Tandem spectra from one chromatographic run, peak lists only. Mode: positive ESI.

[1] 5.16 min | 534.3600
Ion m/z	rel_int
137.073	100
456.816	32
266.113	26
290.124	14
197.146	14
91.057	13
457.805	11
420.295	10
458.823	10
317.123	10
474.811	10
266.189	9
291.120	9
425.015	9
503.060	9
395.860	8
506.334	8
302.059	8
249.103	7
309.136	7
125.029	6
464.145	6
175.084	6
152.035	6
251.124	6
415.306	6
121.109	5
157.107	5
281.162	5
437.928	5
158.111	5
207.111	5
252.057	5
102.060	5
105.074	5
435.263	5

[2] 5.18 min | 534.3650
Ion m/z	rel_int
534.366	100
137.075	61
474.829	16
152.032	13
437.294	13
138.079	11
401.762	11
308.134	10
420.300	9
392.302	9
498.347	8
402.261	7
291.117	7
393.287	7
236.162	6
212.990	5
247.885	5
155.085	5
266.119	5
403.274	5
189.094	4
324.087	4
353.329	4
359.277	4
97.067	4
444.084	4
119.093	4
168.147	4
437.309	4
449.117	4
491.282	4
249.214	3
290.136	3
373.225	3
146.111	3
197.159	3

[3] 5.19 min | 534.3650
Ion m/z	rel_int
534.372	100
137.073	53
238.808	8
476.833	7
147.057	7
290.121	6
138.074	5
457.806	5
392.280	5
341.219	4
474.830	4
192.075	4
392.298	4
308.141	4
133.068	4
225.761	4
152.034	3
340.399	3
120.049	3
163.072	3
194.053	3
222.074	3
371.216	3
202.137	3
262.167	3
230.113	3
267.124	3
456.796	3
420.318	3
477.815	3
152.114	3
175.120	3
345.208	3
458.808	3
86.102	2
137.099	2

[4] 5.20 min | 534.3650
Ion m/z	rel_int
534.368	100
137.073	29
474.819	27
198.128	15
392.286	8
191.110	6
248.098	6
105.072	6
84.052	5
129.069	5
308.126	5
131.090	5
296.114	5
295.180	5
194.045	5
248.032	4
528.163	4
461.305	4
243.151	4
238.156	3
491.330	3
223.148	3
517.334	3
266.123	3
420.289	3
437.301	3
137.105	3
296.072	3
452.253	3
498.329	3
95.088	3
213.181	3
91.058	2
146.098	2
215.147	2
250.091	2

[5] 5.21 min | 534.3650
Ion m/z	rel_int
534.360	100
137.073	80
308.129	20
290.114	17
475.820	16
133.069	12
491.308	10
394.282	9
392.290	9
442.132	8
516.346	7
308.330	6
474.811	6
279.090	6
159.080	5
93.075	5
456.805	5
325.162	4
316.212	4
421.269	4
249.086	4
119.089	4
218.093	4
266.124	4
458.799	4
155.088	4
420.278	4
232.124	4
288.191	4
413.737	4
428.852	4
338.227	3
406.125	3
464.331	3
476.807	3
91.061	3

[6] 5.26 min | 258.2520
Ion m/z	rel_int
72.050	100
230.259	90
212.241	39
240.237	38
231.255	30
71.090	24
85.106	21
118.929	21
214.249	9
213.247	9
88.914	7
230.117	6
180.932	6
66.043	6
255.070	6
103.032	5
202.084	5
240.258	5
72.076	5
234.952	5
241.247	5
78.989	5
136.940	5

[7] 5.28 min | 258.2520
Ion m/z	rel_int
72.048	100
230.254	59
212.246	51
240.245	30
153.069	27
200.936	21
211.109	13
71.090	13
86.064	12
62.066	9
231.251	9
57.072	8
118.925	8
99.967	8
186.231	8
85.105	7
78.986	7
84.083	6
86.111	6
174.077	6
149.081	6
213.246	6
74.066	5
167.076	5
182.927	5

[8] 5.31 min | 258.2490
Ion m/z	rel_int
230.256	100
212.240	37
231.259	14
240.236	9
121.071	8
134.114	7
180.924	7
240.090	7
229.240	6
138.949	5
200.936	5
117.055	4
128.054	4
136.930	4

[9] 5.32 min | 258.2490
Ion m/z	rel_int
230.258	100
72.047	96
212.244	37
240.237	32
72.101	12
200.930	12
136.938	12
71.090	11
62.063	8
175.018	6
185.216	6
57.073	6
128.147	6
187.226	6
156.049	5
201.932	5
91.058	5
85.106	5
106.074	5
174.092	5
193.004	5
198.939	5
219.946	5

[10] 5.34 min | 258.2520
Ion m/z	rel_int
72.047	100
230.255	51
212.245	32
62.063	22
240.238	17
71.089	13
172.030	9
213.248	9
212.264	7
179.100	5
155.087	5
200.922	5
240.261	5
115.062	4
156.966	4
172.121	4
118.927	4
205.153	4

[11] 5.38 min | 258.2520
Ion m/z	rel_int
72.049	100
230.255	51
240.238	45
184.106	24
86.064	18
136.090	14
212.250	12
212.239	11
140.053	11
231.255	9
212.232	9
77.046	7
138.953	7
213.245	7
138.962	7
148.087	6
180.921	5
181.929	5
122.952	5
71.089	5
172.031	5
85.104	5
200.145	5
205.150	5
206.042	5
57.066	5
185.092	5
200.922	5
218.925	5

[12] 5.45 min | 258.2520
Ion m/z	rel_int
230.254	100
72.049	64
240.237	38
212.243	36
105.070	25
241.259	22
86.065	13
85.105	10
231.264	9
231.254	9
241.236	8
74.063	6
129.074	6
231.241	6
128.070	6
202.080	6
186.105	6
86.105	5
200.052	5
200.926	5
200.937	5
241.124	5
69.076	5
90.097	5
98.063	5
118.929	5
120.957	5
180.998	5
198.946	5
